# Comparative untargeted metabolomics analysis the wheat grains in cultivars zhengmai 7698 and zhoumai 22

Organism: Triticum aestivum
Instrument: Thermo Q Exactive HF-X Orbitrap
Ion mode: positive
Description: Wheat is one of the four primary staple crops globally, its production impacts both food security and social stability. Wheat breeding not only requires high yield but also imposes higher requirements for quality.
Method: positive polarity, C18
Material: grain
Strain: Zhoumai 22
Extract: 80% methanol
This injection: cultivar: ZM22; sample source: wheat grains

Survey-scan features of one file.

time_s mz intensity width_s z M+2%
553 542.2713 2.6e7 5 - -
553 626.2737 2.4e7 9 - -
553 559.1309 2.2e7 5 1 26
553 542.3600 2.1e7 6 - -
553 605.2954 1.7e7 8 - -
553 542.3849 1.3e7 2 - -
553 221.6257 1.1e7 5 - -
553 1303.9139 8.4e6 9 - -
553 542.8200 7.2e6 5 - -
553 374.2665 6.7e6 4 - -
553 529.2979 6.0e6 5 - -
553 542.0891 4.9e6 3 - -
553 371.1014 4.5e6 3 - -
553 520.1199 4.3e6 3 - -
553 707.4910 4.0e6 8 - -
553 387.2506 1.3e7 5 1 -
553 1222.7220 4.7e6 5 1 -
554 740.2663 9.0e6 8 - -
554 411.7871 5.0e6 5 - -
554 670.9296 3.8e6 7 2 -
555 558.9028 2.2e7 5 2 -
555 302.2828 1.9e7 2 - -
555 109.1014 1.5e7 4 - -
555 263.2295 1.2e7 4 1 -
555 302.3126 9.3e6 3 - -
555 303.2218 8.6e6 5 - -
555 814.2711 7.9e6 10 - -
555 302.1725 7.9e6 7 - -
555 619.4391 7.8e6 14 - -
555 263.2532 6.2e6 3 - -
555 550.9144 6.2e6 3 - -
555 311.2564 4.9e6 35 - -
555 694.2606 4.4e6 7 - -
555 882.2580 4.2e6 10 - -
555 444.3371 4.1e6 18 - -
556 128.1070 2.0e7 5 - -
556 302.3375 2.0e7 3 - -
556 280.3456 7.8e6 3 - -
556 303.1504 5.7e6 3 - -
556 1028.5838 4.0e6 4 - -
557 619.2851 2.3e7 5 1 -
557 302.3459 2.2e7 4 - -
557 280.2290 1.2e7 7 - -
557 302.1901 1.2e7 13 - -
557 280.2922 1.1e7 7 - -
557 419.2906 1.0e7 3 - -
557 280.3529 9.3e6 3 - -
557 397.3096 8.4e6 4 - -
557 280.3026 8.4e6 4 - -
557 875.5580 4.3e6 3 - -
557 641.2670 1.5e7 5 1 -
557 221.6268 1.2e7 10 - -
557 380.2644 7.4e6 10 - -
557 366.2218 6.5e6 12 - -
557 1304.9203 6.2e6 9 - -
557 709.2542 4.4e6 4 - -
557 579.2930 3.8e6 4 - -
557 128.1071 2.0e7 2 - -
557 531.3863 1.0e7 16 - -
557 1301.9022 9.2e6 10 - -
557 1027.5801 8.7e6 4 - -
557 571.0054 6.7e6 8 - -
557 117.0700 5.2e6 7 - -
557 456.7849 4.6e6 2 - -
557 719.1241 4.5e6 8 - -
557 443.3506 3.8e6 8 - -
558 302.3408 2.3e7 9 - -
558 212.2011 2.3e7 13 1 -
558 302.1431 1.5e7 3 - -
558 439.2371 1.1e7 4 - -
558 627.4944 8.9e6 10 - -
558 356.2872 7.0e6 5 - -
558 280.2449 2.6e7 12 - -
558 433.2320 1.1e7 6 - -
558 199.1887 1.1e7 10 - -
558 425.2658 1.0e7 4 - -
558 445.2534 8.5e6 3 - -
558 283.2727 6.9e6 6 - -
558 616.0031 6.7e6 7 - -
558 368.2085 5.8e6 13 - -
558 351.2207 4.9e6 5 - -
558 629.3505 4.2e6 3 - -
559 189.1639 2.3e7 10 1 -
559 135.1168 2.0e7 11 - -
559 443.3343 1.7e7 13 - -
559 313.2730 1.6e7 6 1 -
559 432.2034 1.6e7 12 - -
559 179.1795 1.5e7 12 - -
559 119.0857 1.5e7 7 - -
559 114.0916 1.5e7 8 - -
559 487.3605 1.5e7 13 1 -
559 336.7466 1.1e7 5 2 -
559 165.1274 1.0e7 12 - -
559 616.5037 8.6e6 7 - -
559 566.2440 8.2e6 4 - -
559 302.5666 6.7e6 9 - -
559 502.2903 6.5e6 4 - -
559 319.1942 5.0e6 3 - -
559 634.2304 4.6e6 5 - -
559 109.1015 2.7e7 6 1 -
